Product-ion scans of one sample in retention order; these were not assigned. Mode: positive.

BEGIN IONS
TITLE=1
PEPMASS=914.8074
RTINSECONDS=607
603.531 100
897.747 22
601.515 11
605.546 9
599.497 6
615.493 5
597.483 4
59.063 3
879.739 3
577.517 3
END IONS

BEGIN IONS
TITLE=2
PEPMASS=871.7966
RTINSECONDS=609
854.726 100
576.503 96
598.488 94
574.487 94
575.500 58
573.484 57
600.503 55
597.484 49
550.488 40
572.473 33
549.485 25
599.500 25
578.518 25
571.469 18
836.714 16
602.517 14
577.516 13
626.517 10
261.221 9
313.273 8
868.950 7
601.513 6
337.272 5
524.465 5
604.533 5
262.224 4
243.210 4
314.276 4
263.236 4
287.237 4
548.472 4
339.288 4
625.514 3
338.275 3
523.461 3
END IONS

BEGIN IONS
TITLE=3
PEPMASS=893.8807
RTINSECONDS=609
576.500 100
598.480 88
574.482 73
575.494 69
578.517 52
579.516 52
597.485 50
600.500 46
577.510 45
573.478 44
606.537 42
572.476 37
599.494 36
550.485 32
825.676 31
828.643 31
604.533 30
858.706 30
602.516 29
605.534 27
576.375 25
580.516 23
858.736 23
548.474 18
571.479 17
571.452 16
549.482 16
580.543 15
547.477 14
603.513 14
835.581 12
573.506 12
314.277 10
626.527 9
621.525 9
337.268 8
END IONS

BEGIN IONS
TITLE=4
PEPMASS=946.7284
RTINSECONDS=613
601.516 100
647.500 26
929.753 25
649.516 23
625.516 15
599.498 8
311.237 5
673.517 5
623.500 5
339.289 4
END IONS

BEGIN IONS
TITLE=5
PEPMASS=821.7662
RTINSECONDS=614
548.472 100
576.503 93
524.473 80
522.457 49
547.469 49
523.469 47
550.488 45
575.500 39
521.453 29
549.485 22
578.518 16
604.533 10
804.709 7
577.514 7
552.501 4
603.531 4
819.102 3
END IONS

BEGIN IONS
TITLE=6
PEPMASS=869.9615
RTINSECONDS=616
573.495 100
575.508 76
551.487 70
549.494 70
852.694 64
285.227 60
596.454 58
524.480 55
549.482 47
811.663 45
598.595 39
603.537 29
597.489 29
574.499 29
551.529 28
811.603 23
598.501 19
550.483 19
239.239 18
523.488 18
572.469 10
571.466 10
523.431 9
184.073 8
313.283 7
END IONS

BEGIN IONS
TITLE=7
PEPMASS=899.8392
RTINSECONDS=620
882.757 100
602.518 92
600.503 90
601.516 69
599.500 68
604.535 52
626.520 35
603.534 35
576.505 26
864.749 19
625.517 16
575.502 15
598.490 13
578.521 11
896.899 8
339.290 7
597.486 6
577.517 6
263.238 6
628.536 6
261.222 6
265.253 4
337.274 4
340.293 4
262.225 3
END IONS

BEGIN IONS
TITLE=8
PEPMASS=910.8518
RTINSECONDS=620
589.516 100
577.516 92
893.752 80
892.844 72
611.499 57
637.516 55
591.531 38
623.498 35
613.513 33
563.502 31
625.516 18
612.605 15
630.615 14
651.532 12
339.289 10
601.515 10
828.708 9
287.237 8
313.272 8
599.503 8
299.238 8
603.532 7
575.505 7
264.269 6
875.744 6
907.854 6
600.502 6
602.519 6
327.288 6
262.254 6
269.226 6
203.180 5
337.274 5
549.484 5
604.538 5
565.515 5
END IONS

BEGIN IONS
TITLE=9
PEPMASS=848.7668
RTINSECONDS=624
575.498 100
549.483 85
577.513 62
551.498 56
603.529 53
848.761 44
831.737 17
846.043 6
313.274 5
265.253 5
577.072 5
239.237 5
547.469 5
263.237 4
573.659 3
END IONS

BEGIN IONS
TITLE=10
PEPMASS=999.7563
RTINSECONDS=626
195.036 100
939.741 17
879.735 10
982.685 8
652.538 7
654.550 7
116.968 5
143.120 4
879.756 4
853.708 4
601.520 3
575.494 3
982.820 3
END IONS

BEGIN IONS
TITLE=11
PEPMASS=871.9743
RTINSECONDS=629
572.572 100
599.498 94
575.502 71
573.489 56
813.609 46
598.490 46
601.505 35
600.491 35
574.487 29
854.829 27
574.585 27
576.517 21
598.593 18
577.509 18
551.489 18
572.482 16
597.461 15
551.502 15
857.753 15
854.740 15
576.488 14
854.765 11
252.271 8
184.078 7
600.604 6
577.535 6
95.089 5
99.116 4
837.723 4
175.164 3
264.260 3
262.222 3
261.220 3
END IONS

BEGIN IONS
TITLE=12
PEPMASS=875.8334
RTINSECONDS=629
602.518 100
576.502 90
578.516 85
575.498 72
601.513 72
577.513 67
858.756 48
604.532 31
603.534 15
840.747 9
263.237 9
872.976 8
265.253 5
313.273 5
574.487 5
339.289 4
264.240 4
239.237 3
END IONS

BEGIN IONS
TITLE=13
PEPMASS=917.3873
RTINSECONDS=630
612.881 100
613.889 75
611.877 18
614.894 12
END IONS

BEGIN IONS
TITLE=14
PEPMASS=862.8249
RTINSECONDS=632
563.500 100
589.516 72
603.532 61
577.516 55
575.502 39
565.517 33
591.532 16
845.756 8
561.487 5
860.009 3
549.486 3
END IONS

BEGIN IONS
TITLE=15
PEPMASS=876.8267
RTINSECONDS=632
577.508 100
603.522 98
602.518 86
576.504 84
579.522 81
578.518 78
575.500 35
859.762 30
601.517 28
605.537 13
604.534 11
873.969 5
841.748 5
263.236 4
265.251 3
264.240 3
END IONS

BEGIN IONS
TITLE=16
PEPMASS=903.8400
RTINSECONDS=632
603.524 100
604.529 99
602.519 63
605.539 63
606.543 52
886.781 44
601.511 30
630.541 10
629.538 10
579.522 10
578.514 9
600.504 9
59.063 6
577.512 6
580.526 5
868.775 5
628.536 4
607.556 4
900.911 3
576.504 3
608.557 3
END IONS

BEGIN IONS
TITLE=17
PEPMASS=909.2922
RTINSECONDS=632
909.292 100
906.756 40
604.825 20
605.834 19
607.849 18
606.843 18
609.860 13
608.860 12
610.872 9
611.873 5
608.845 3
627.542 3
602.526 3
612.878 3
623.514 2
613.903 2
604.539 2
626.497 2
814.384 2
610.522 1
END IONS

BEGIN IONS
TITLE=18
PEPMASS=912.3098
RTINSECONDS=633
912.310 100
608.856 24
609.861 19
607.852 18
610.866 17
611.877 11
612.882 6
591.532 6
894.860 5
613.888 3
895.762 2
606.843 2
625.509 2
613.507 2
614.617 1
611.499 1
565.519 1
END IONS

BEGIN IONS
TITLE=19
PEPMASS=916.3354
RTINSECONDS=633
916.334 100
611.876 62
612.883 57
613.888 22
610.870 6
614.890 2
59.063 2
END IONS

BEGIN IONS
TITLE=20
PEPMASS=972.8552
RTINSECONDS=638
972.850 100
955.821 32
577.516 8
603.526 6
88.077 5
114.092 3
847.525 2
605.541 1
865.550 1
952.706 1
937.716 1
END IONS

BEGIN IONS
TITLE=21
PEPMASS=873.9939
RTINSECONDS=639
576.508 100
601.519 79
575.506 76
577.516 67
600.501 62
599.500 37
856.745 34
855.747 33
602.512 27
574.491 22
574.597 21
573.481 18
855.717 16
578.515 14
600.609 10
856.814 9
263.236 8
857.765 7
574.522 7
838.747 7
603.503 6
578.538 5
551.511 5
576.607 4
857.717 4
313.269 3
603.567 3
264.265 3
574.459 3
END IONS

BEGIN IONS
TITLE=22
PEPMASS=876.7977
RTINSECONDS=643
577.514 100
603.530 84
876.793 71
575.500 19
579.530 16
859.769 9
265.252 4
605.544 4
873.982 3
END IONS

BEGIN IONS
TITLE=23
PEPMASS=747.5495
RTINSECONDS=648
747.557 100
369.349 26
319.193 21
379.217 12
337.201 4
184.071 2
606.554 2
147.115 2
257.223 1
243.209 1
203.177 1
745.156 1
149.134 1
175.146 1
215.175 1
161.133 1
217.197 1
745.217 1
287.272 1
END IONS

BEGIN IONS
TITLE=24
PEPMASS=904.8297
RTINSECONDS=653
605.545 100
603.530 86
904.824 73
631.562 34
577.516 29
607.560 27
887.801 13
901.922 6
575.500 5
265.252 5
END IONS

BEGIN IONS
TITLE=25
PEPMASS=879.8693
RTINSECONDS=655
606.550 100
578.519 91
580.534 90
577.516 51
579.531 50
605.546 48
862.788 3
END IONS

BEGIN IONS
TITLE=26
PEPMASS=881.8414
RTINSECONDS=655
580.530 100
608.559 97
607.555 97
579.523 86
581.537 77
582.541 53
606.551 45
578.518 41
552.506 20
577.516 15
551.502 12
605.543 11
599.496 9
625.514 7
878.928 5
END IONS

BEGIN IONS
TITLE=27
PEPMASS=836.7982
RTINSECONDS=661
563.535 100
537.519 62
836.800 54
577.516 15
819.775 14
551.500 5
565.552 4
END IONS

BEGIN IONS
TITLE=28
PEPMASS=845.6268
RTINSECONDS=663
195.035 100
787.595 37
785.580 10
725.565 4
589.550 4
743.569 4
116.967 3
END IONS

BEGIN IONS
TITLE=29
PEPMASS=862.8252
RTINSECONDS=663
589.549 100
563.535 82
565.549 30
577.514 20
845.776 10
575.503 8
603.530 7
561.524 6
845.804 6
591.564 5
END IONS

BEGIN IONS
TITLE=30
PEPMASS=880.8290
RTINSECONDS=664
579.529 100
607.561 76
880.823 74
END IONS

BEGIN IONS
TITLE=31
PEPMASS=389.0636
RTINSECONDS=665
195.036 100
116.968 25
371.054 20
389.064 6
134.979 4
END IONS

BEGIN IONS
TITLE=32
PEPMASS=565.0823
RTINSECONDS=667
371.053 100
195.036 33
329.008 14
565.074 7
310.997 7
353.039 4
116.967 4
END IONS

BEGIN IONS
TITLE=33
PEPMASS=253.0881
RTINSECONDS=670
195.036 100
116.968 70
59.063 42
253.089 12
134.978 5
88.938 3
152.988 3
END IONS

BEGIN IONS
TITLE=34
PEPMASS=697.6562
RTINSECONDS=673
697.658 100
398.385 58
397.383 41
59.063 26
582.537 10
147.118 3
161.127 3
580.531 2
END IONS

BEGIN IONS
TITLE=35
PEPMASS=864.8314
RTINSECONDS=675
591.566 100
864.831 82
565.552 79
563.539 19
577.519 19
847.808 18
593.580 5
579.529 5
806.552 4
605.548 4
END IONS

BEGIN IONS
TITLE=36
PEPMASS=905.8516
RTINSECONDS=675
606.549 100
604.536 61
605.546 44
603.528 19
59.062 11
632.572 9
603.556 7
823.667 7
578.529 7
888.784 7
902.800 5
888.911 5
781.562 5
370.349 4
631.573 4
577.522 3
608.564 3
END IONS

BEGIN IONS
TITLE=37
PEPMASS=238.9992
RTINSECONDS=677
239.002 100
163.076 62
116.968 60
197.042 51
105.035 48
117.971 27
196.041 25
59.052 16
77.040 11
136.980 7
134.979 6
180.979 6
88.939 5
153.993 5
80.949 5
118.978 4
136.091 4
133.083 4
193.128 4
89.066 3
195.036 3
194.158 3
81.079 2
137.095 2
135.076 2
114.949 2
END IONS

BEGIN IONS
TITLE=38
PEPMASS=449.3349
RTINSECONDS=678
449.340 100
59.063 87
388.958 18
195.037 18
255.093 7
389.030 5
196.044 5
116.970 4
239.003 4
197.037 4
389.092 4
197.044 3
431.026 3
END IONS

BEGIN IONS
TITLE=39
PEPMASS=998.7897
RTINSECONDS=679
913.810 100
998.792 76
701.645 7
916.820 5
699.621 4
599.493 3
601.515 3
END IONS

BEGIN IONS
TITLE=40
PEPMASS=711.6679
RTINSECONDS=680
711.673 100
59.063 63
369.353 3
693.665 3
578.522 2
411.401 2
END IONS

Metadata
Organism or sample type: Homo sapiens
Study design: Fasted plasma from bipolar disorder patients and healthy controls was profiled by lipidomics after a 7-day diet journaling period. The aim is to find differences in lipid concentrations between bipolar and control subjects while correcting for diet, age, gender and medication.
Sample: material: fasted plasma; clinical group: healthy control; method: positive mode QTOF
Project: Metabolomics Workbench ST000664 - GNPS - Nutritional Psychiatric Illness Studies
